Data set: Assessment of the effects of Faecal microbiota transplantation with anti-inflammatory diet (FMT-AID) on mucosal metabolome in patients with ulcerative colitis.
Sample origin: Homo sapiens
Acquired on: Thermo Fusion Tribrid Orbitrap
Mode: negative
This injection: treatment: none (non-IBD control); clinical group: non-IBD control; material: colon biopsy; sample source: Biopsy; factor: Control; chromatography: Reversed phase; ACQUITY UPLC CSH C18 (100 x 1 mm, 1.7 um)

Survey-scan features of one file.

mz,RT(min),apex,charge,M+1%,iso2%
75.0085,5.51,3.3e4,-,-,-
862.8891,5.51,2.7e4,2,84,-
265.1196,5.51,2.5e4,-,-,-
521.2373,5.54,1.3e5,1,25,-
414.2363,5.54,8.5e4,1,15,-
492.1776,5.54,6.2e4,-,-,-
273.0019,5.54,4.6e4,-,-,-
387.1890,5.54,4.3e4,-,-,-
583.3608,5.54,3.8e4,-,-,-
428.2156,5.54,3.1e4,-,-,-
559.2741,5.57,1.0e5,1,23,-
326.0472,5.57,9.9e4,-,-,-
456.2106,5.57,7.8e4,-,-,-
464.2157,5.57,7.2e4,-,-,-
295.1277,5.57,3.4e4,-,-,-
673.0801,5.57,2.8e4,-,-,-
328.1882,5.57,2.4e4,-,-,-
213.8797,5.57,1.9e4,-,-,-
389.1684,5.57,1.8e4,-,-,-
299.0530,5.57,1.7e4,-,-,-
291.1353,5.60,2.4e5,-,-,-
227.1401,5.60,2.2e5,1,11,-
416.2157,5.60,1.7e5,1,18,-
541.3000,5.60,5.2e4,-,-,-
513.3413,5.60,4.0e4,-,-,-
236.9296,5.60,3.4e4,-,-,-
513.2684,5.60,3.2e4,-,-,-
572.2694,5.60,3.1e4,-,-,-
177.9030,5.60,2.3e4,-,-,-
265.8512,5.60,2.3e4,-,-,-
219.8455,5.60,2.3e4,-,-,-
565.2640,5.60,2.2e4,-,-,-
651.0983,5.63,1.9e5,1,21,-
732.2894,5.63,1.3e5,1,34,-
450.1557,5.63,9.3e4,-,-,-
345.0529,5.63,8.4e4,-,-,-
400.1982,5.63,7.1e4,-,-,-
199.0876,5.63,6.3e4,-,-,-
393.1421,5.63,6.3e4,-,-,-
381.2148,5.63,5.1e4,-,-,-
306.0768,5.63,5.1e4,-,-,-
293.1146,5.63,4.0e4,-,-,-
307.0760,5.63,3.6e4,-,-,-
481.1405,5.63,3.4e4,-,-,-
293.0604,5.63,2.8e4,-,-,-
257.8194,5.63,2.2e4,-,-,-
372.1893,5.63,2.1e4,-,-,-
262.0835,5.63,1.9e4,-,-,-
400.2206,5.63,1.9e4,-,-,-
497.1897,5.66,2.8e5,1,23,-
257.9845,5.66,2.0e5,-,-,-
230.9653,5.66,2.0e5,-,-,-
291.0448,5.66,1.2e5,1,15,-
330.1674,5.66,8.1e4,-,-,-
302.1725,5.66,2.8e4,-,-,-
699.3807,5.66,2.2e4,-,-,-
565.1771,5.66,2.0e4,-,-,-
511.1510,5.66,1.9e4,-,-,-
633.0877,5.66,1.7e4,-,-,-
227.1038,5.69,1.5e5,-,-,-
192.0664,5.69,1.3e5,-,-,-
302.1361,5.69,5.8e4,-,-,-
279.0988,5.69,5.5e4,-,-,-
236.0929,5.69,5.1e4,-,-,-
219.0874,5.69,4.4e4,-,-,-
197.0356,5.69,4.3e4,-,-,-
366.1311,5.69,3.3e4,-,-,-
429.2109,5.69,2.4e4,-,-,-
442.2313,5.69,2.1e4,-,-,-
374.1574,5.69,1.9e4,-,-,-
569.2740,5.69,1.8e4,-,-,-
176.0352,5.72,1.1e5,-,-,-
259.0760,5.72,5.8e4,-,-,-
725.3426,5.72,5.6e4,-,-,-
464.1715,5.72,5.4e4,-,-,-
127.0400,5.72,3.3e4,-,-,-
516.2430,5.72,2.0e4,-,-,-
388.1731,5.72,1.9e4,-,-,-
249.0382,5.75,1.6e5,-,-,-
126.9049,5.75,1.1e5,-,-,-
621.2140,5.75,1.0e5,1,26,-
430.2313,5.75,6.0e4,-,-,-
251.1138,5.75,5.9e4,-,-,-
456.1758,5.75,5.6e4,-,-,-
229.1558,5.75,3.9e4,-,-,-
261.1247,5.75,3.7e4,-,-,-
163.0399,5.75,2.9e4,-,-,-
470.2262,5.75,2.8e4,-,-,-
263.9733,5.75,1.8e4,-,-,-
529.2635,5.78,1.1e5,1,20,-
360.1782,5.78,7.4e4,-,-,-
428.2884,5.78,7.2e4,1,19,-
178.9776,5.78,4.7e4,-,-,-
208.0615,5.78,4.2e4,-,-,-
564.1927,5.78,1.9e4,-,-,-
161.0818,5.78,1.8e4,-,-,-
461.1898,5.78,1.7e4,-,-,-
458.2626,5.78,1.7e4,-,-,-
314.1726,5.80,4.6e4,-,-,-
711.4061,5.80,3.9e4,1,40,-
518.2112,5.80,3.3e4,-,-,-
431.1789,5.80,2.3e4,-,-,-
191.0571,5.83,2.4e5,-,-,-
192.0300,5.83,1.3e5,-,-,-
174.0196,5.83,1.0e5,-,-,-
219.0511,5.83,1.0e5,-,-,-
275.0323,5.83,9.7e4,-,-,-
322.1412,5.83,8.4e4,1,15,-
283.0575,5.83,7.6e4,-,-,-
142.0509,5.83,7.5e4,-,-,-
284.1619,5.83,6.5e4,-,-,-
289.9799,5.83,6.0e4,-,-,-
758.2378,5.83,3.5e4,-,-,-
318.9827,5.83,3.4e4,-,-,-
272.9772,5.83,3.0e4,-,-,-
641.7833,5.83,2.8e4,-,-,-
255.0261,5.83,2.3e4,-,-,-
334.9774,5.83,2.3e4,-,-,-
136.8630,5.83,2.3e4,-,-,-
320.0128,5.83,1.9e4,-,-,-
504.2321,5.83,1.8e4,-,-,-
258.0420,5.86,2.7e5,1,9,-
586.2854,5.86,1.7e5,1,24,-
188.0354,5.86,1.7e5,1,10,-
147.0323,5.86,5.5e4,-,-,-
148.0437,5.86,4.3e4,-,-,-
248.0132,5.86,3.6e4,-,-,-
444.2107,5.86,2.2e4,-,-,-
251.0312,5.86,1.8e4,-,-,-
220.0616,5.89,2.5e5,1,10,-
259.1302,5.89,1.8e5,-,-,-
381.1132,5.89,1.2e5,1,18,-
549.0885,5.89,9.5e4,1,20,-
584.3789,5.89,4.2e4,-,-,-
674.2841,5.89,2.8e4,-,-,-
291.0990,5.89,2.6e4,-,-,-
385.2099,5.89,2.0e4,-,-,-
190.0585,5.89,1.8e4,-,-,-
226.0278,5.92,9.8e4,-,-,-
322.0029,5.92,6.1e4,-,-,-
146.0247,5.92,6.0e4,-,-,-
304.0443,5.92,5.5e4,-,-,-
380.1470,5.92,2.9e4,-,-,-
234.0581,5.92,1.9e4,-,-,-
222.0773,5.92,1.7e4,-,-,-
683.3387,5.95,1.3e5,1,31,-
158.0822,5.95,1.2e5,-,-,-
190.0466,5.95,5.8e4,-,-,-
505.2316,5.95,3.5e4,-,-,-
582.1924,5.95,3.4e4,-,-,-
403.2205,5.95,3.3e4,-,-,-
190.0455,5.95,3.1e4,-,-,-
224.0566,5.95,2.9e4,-,-,-
206.0459,5.98,2.1e5,-,-,-
132.8677,5.98,1.7e5,-,-,-
258.0388,5.98,1.4e5,-,-,-
134.8647,5.98,7.6e4,-,-,-
159.0325,5.98,6.6e4,-,-,-
160.8420,5.98,5.7e4,-,-,-
758.3827,5.98,5.7e4,1,36,-
162.8390,5.98,5.4e4,-,-,-
335.9819,5.98,5.0e4,-,-,-
326.0280,5.98,4.7e4,-,-,-
234.0410,5.98,4.3e4,-,-,-
170.8708,5.98,3.3e4,-,-,-
174.0560,5.98,2.8e4,-,-,-
729.8784,5.98,2.8e4,-,-,-
267.0263,6.00,5.7e4,-,-,-
681.2867,6.00,4.9e4,1,32,-
706.2868,6.00,4.7e4,-,-,-
236.0566,6.00,2.6e4,-,-,-
565.2638,6.00,2.3e4,-,-,-
502.2530,6.00,2.3e4,-,-,-
357.2150,6.00,2.2e4,-,-,-
784.8391,6.00,1.9e4,-,-,-
503.2006,6.00,1.9e4,-,-,-
678.3460,6.00,1.8e4,-,-,-
436.1845,6.00,1.7e4,-,-,-
298.0699,6.03,1.7e5,-,-,-
515.2845,6.03,1.2e5,1,23,-
656.3640,6.03,1.1e5,1,32,-
342.1676,6.03,7.3e4,1,15,-
564.2437,6.03,7.2e4,1,23,-
350.1363,6.03,5.9e4,-,-,-
743.3960,6.03,4.9e4,1,35,-
373.2099,6.03,4.6e4,-,-,-
324.1934,6.03,2.5e4,-,-,-
470.2629,6.03,2.4e4,-,-,-
431.2154,6.03,2.2e4,-,-,-
588.1108,6.06,8.6e4,1,23,-
438.0751,6.06,6.0e4,-,-,-
458.2266,6.06,4.8e4,-,-,-
472.2422,6.06,4.8e4,-,-,-
653.8380,6.06,3.0e4,-,-,-
401.2048,6.06,2.5e4,-,-,-
190.0537,6.09,1.0e5,-,-,-
452.1926,6.09,8.0e4,-,-,-
484.2034,6.09,7.4e4,-,-,-
479.2115,6.09,4.8e4,-,-,-
686.3623,6.09,3.7e4,2,76,-
728.8158,6.09,3.5e4,2,64,-
402.1790,6.09,3.1e4,-,-,-
478.1452,6.09,3.0e4,-,-,-
494.2265,6.09,2.3e4,-,-,-
516.1412,6.09,2.2e4,-,-,-
524.2370,6.09,2.2e4,-,-,-
139.0148,6.09,1.9e4,-,-,-
446.0726,6.09,1.8e4,-,-,-
410.1576,6.12,2.9e5,1,17,-
281.1123,6.12,1.2e5,-,-,-
559.2744,6.12,7.9e4,1,24,-
355.1993,6.12,5.5e4,-,-,-
189.0769,6.12,4.0e4,-,-,-
213.0670,6.12,3.1e4,-,-,-
446.1344,6.12,2.9e4,-,-,-
527.2845,6.12,1.7e4,-,-,-
138.0559,6.15,2.3e5,-,-,-
215.0827,6.15,2.1e5,-,-,-
93.0345,6.15,1.6e5,-,-,-
265.9528,6.15,8.1e4,-,-,-
356.1834,6.15,7.5e4,-,-,-
793.3507,6.15,5.9e4,1,39,-
283.0704,6.15,5.0e4,-,-,-
182.0458,6.15,4.6e4,-,-,-
236.9499,6.15,2.9e4,-,-,-
166.9242,6.15,2.4e4,-,-,-
732.3087,6.15,2.3e4,-,-,-
630.3119,6.15,2.1e4,-,-,-
359.1943,6.15,1.9e4,-,-,-
299.0734,6.15,1.8e4,-,-,-
320.0520,6.15,1.7e4,-,-,-
529.2637,6.18,7.1e4,1,22,-
394.1625,6.18,3.4e4,-,-,-
668.3213,6.18,3.0e4,-,-,-
427.2205,6.18,1.9e4,-,-,-
371.1942,6.21,5.6e4,-,-,-
134.8659,6.21,4.0e4,-,-,-
393.1786,6.21,2.1e4,-,-,-
293.1510,6.21,1.9e4,-,-,-
438.5766,6.21,1.8e4,-,-,-
276.0880,6.24,1.5e5,-,-,-
573.2326,6.24,1.3e5,1,29,-
850.3722,6.24,7.1e4,1,39,-
613.3327,6.24,5.5e4,-,-,-
387.2256,6.24,4.9e4,-,-,-
444.2471,6.24,4.7e4,-,-,-
641.7832,6.24,2.2e4,-,-,-
255.8222,6.24,2.1e4,-,-,-
153.8684,6.24,1.8e4,-,-,-
140.9859,6.27,6.8e4,-,-,-
357.0532,6.27,6.5e4,-,-,-
177.9569,6.27,5.4e4,-,-,-
263.0093,6.27,4.7e4,-,-,-
666.7836,6.27,4.3e4,-,-,-
328.1519,6.27,2.1e4,-,-,-
319.0761,6.27,1.9e4,-,-,-
669.3242,6.27,1.9e4,-,-,-
174.8870,6.27,1.9e4,-,-,-
91.0048,6.29,3.5e4,-,-,-
460.1082,6.29,2.6e4,-,-,-
622.2854,6.29,2.5e4,-,-,-
399.1891,6.29,2.0e4,-,-,-
112.9876,6.29,1.8e4,-,-,-
570.2903,6.29,1.7e4,-,-,-
180.9730,6.32,9.9e4,-,-,-
413.2048,6.32,7.0e4,-,-,-
92.0069,6.32,6.4e4,-,-,-
295.1401,6.32,5.2e4,-,-,-
184.9158,6.32,3.7e4,-,-,-
689.3569,6.32,3.2e4,2,54,-
665.8305,6.32,2.7e4,2,95,-
635.2809,6.32,2.4e4,-,-,-
701.3489,6.32,2.2e4,-,-,-
686.3380,6.32,1.9e4,-,-,-
524.9398,6.32,1.9e4,-,-,-
410.0475,6.32,1.7e4,-,-,-
213.9151,6.32,1.7e4,-,-,-
428.2157,6.35,5.2e4,-,-,-
774.3493,6.35,3.9e4,2,69,-
175.9593,6.35,2.5e4,-,-,-
462.0675,6.35,1.7e4,-,-,-
565.0485,6.38,2.7e5,-,-,-
606.0752,6.38,1.9e5,-,-,-
378.1693,6.38,6.0e4,-,-,-
191.9461,6.38,4.2e4,-,-,-
119.9468,6.38,4.0e4,-,-,-
709.3177,6.38,3.0e4,-,-,-
216.8537,6.38,2.3e4,-,-,-
364.1520,6.38,2.3e4,-,-,-
220.0649,6.41,1.8e5,1,6,-
643.7815,6.41,1.9e4,-,-,-
411.1276,6.44,7.3e4,-,-,-
559.2743,6.44,6.6e4,1,23,-
104.9538,6.44,4.8e4,-,-,-
557.3427,6.44,4.0e4,-,-,-
219.9515,6.44,3.3e4,-,-,-
381.2149,6.44,3.1e4,-,-,-
616.2959,6.44,3.1e4,-,-,-
622.3140,6.44,2.8e4,2,68,-
414.2144,6.44,2.7e4,-,-,-
745.3392,6.44,2.4e4,-,-,-
628.0570,6.44,2.4e4,-,-,-
658.3067,6.44,2.3e4,-,-,-
497.2738,6.44,2.2e4,-,-,-
238.9317,6.44,2.2e4,-,-,-
652.0825,6.44,2.1e4,-,-,-
424.0946,6.44,2.1e4,-,-,-
288.0527,6.44,1.9e4,-,-,-
201.0769,6.44,1.9e4,-,-,-
314.2090,6.44,1.8e4,-,-,-
543.3521,6.44,1.7e4,-,-,-
164.9271,6.47,7.5e4,-,-,-
544.2746,6.47,6.1e4,1,31,-
211.9179,6.47,5.0e4,-,-,-
310.9313,6.47,4.4e4,-,-,-
628.0711,6.47,4.1e4,-,-,-
172.0979,6.47,3.5e4,-,-,-
93.0078,6.47,2.6e4,-,-,-
201.9060,6.47,2.2e4,-,-,-
422.1576,6.47,2.0e4,-,-,-
148.9496,6.47,2.0e4,-,-,-
545.2585,6.47,2.0e4,-,-,-
246.8865,6.47,1.8e4,-,-,-
639.2469,6.47,1.7e4,-,-,-
242.9436,6.50,1.4e5,-,-,-
102.9567,6.50,1.3e5,-,-,-
315.0966,6.50,5.3e4,-,-,-
207.0510,6.50,3.2e4,-,-,-
587.0306,6.50,2.7e4,-,-,-
91.0053,6.50,2.5e4,-,-,-
394.8912,6.50,2.4e4,-,-,-
203.0925,6.50,2.3e4,-,-,-
567.2796,6.50,1.9e4,-,-,-
178.9489,6.50,1.8e4,-,-,-
316.9481,6.53,4.7e4,-,-,-
521.2375,6.53,2.0e4,-,-,-
193.9518,6.53,2.0e4,-,-,-
558.0652,6.53,1.7e4,-,-,-
533.2408,6.56,2.0e5,1,22,-
601.2964,6.56,1.8e5,1,24,8
252.0879,6.56,1.2e5,1,11,-
318.1462,6.56,8.0e4,1,20,-
607.0788,6.56,3.9e4,-,-,-
501.2688,6.56,3.8e4,-,-,-
307.8906,6.56,3.5e4,-,-,-
178.0509,6.56,3.3e4,-,-,-
339.0483,6.56,2.0e4,-,-,-
573.2901,6.56,1.7e4,-,-,-
101.9412,6.58,4.0e4,-,-,-
163.8972,6.58,3.5e4,-,-,-
299.9193,6.58,2.5e4,-,-,-
516.2111,6.58,1.9e4,-,-,-
721.3603,6.58,1.7e4,-,-,-
343.1988,6.61,8.4e4,1,14,-
872.4865,6.61,7.3e4,1,48,-
330.2037,6.61,5.2e4,-,-,-
286.1774,6.61,5.0e4,-,-,-
378.9189,6.61,2.1e4,-,-,-
174.9262,6.61,1.9e4,-,-,-
414.2362,6.61,1.8e4,-,-,-
442.2312,6.64,1.6e5,-,-,-
116.9300,6.64,5.4e4,-,-,-
358.1986,6.64,5.3e4,-,-,-
805.3236,6.64,4.0e4,1,43,-
578.2587,6.64,3.2e4,-,-,-
316.1879,6.64,3.0e4,-,-,-
325.8624,6.64,2.6e4,-,-,-
243.1714,6.64,2.3e4,-,-,-
732.2891,6.64,2.2e4,-,-,-
528.7660,6.64,1.7e4,-,-,-
674.3373,6.67,1.3e5,1,24,-
230.1033,6.67,2.4e4,-,-,-
769.8602,6.70,5.7e4,2,77,-
625.2641,6.70,3.4e4,-,-,-
431.2334,6.70,3.3e4,-,-,-
552.2739,6.70,2.5e4,-,-,-
805.3517,6.70,1.7e4,-,-,-
528.2310,6.73,1.3e5,1,25,-
300.1927,6.73,4.8e4,-,-,-
677.2469,6.73,3.1e4,2,110,-
403.1656,6.73,2.9e4,-,-,-
263.1037,6.73,2.5e4,-,-,-
240.9108,6.73,2.0e4,-,-,-
465.1989,6.73,2.0e4,-,-,-
661.7821,6.76,2.3e5,2,67,-
438.0028,6.76,5.8e4,-,-,-
672.7733,6.76,4.8e4,2,62,-
72.3101,6.76,4.5e4,-,-,-
421.0126,6.76,4.1e4,-,-,-
72.3658,6.76,2.8e4,-,-,-
559.3098,6.76,2.3e4,-,-,-
471.2095,6.76,2.2e4,-,-,-
669.7640,6.76,2.2e4,-,-,-
399.2248,6.76,1.8e4,-,-,-
669.4669,6.76,1.8e4,-,-,-
818.8898,6.79,1.2e5,2,89,-
387.2249,6.79,9.9e4,1,20,-
444.2464,6.79,7.4e4,1,23,-
325.5373,6.79,3.5e4,-,-,-
542.7628,6.79,3.5e4,2,42,-
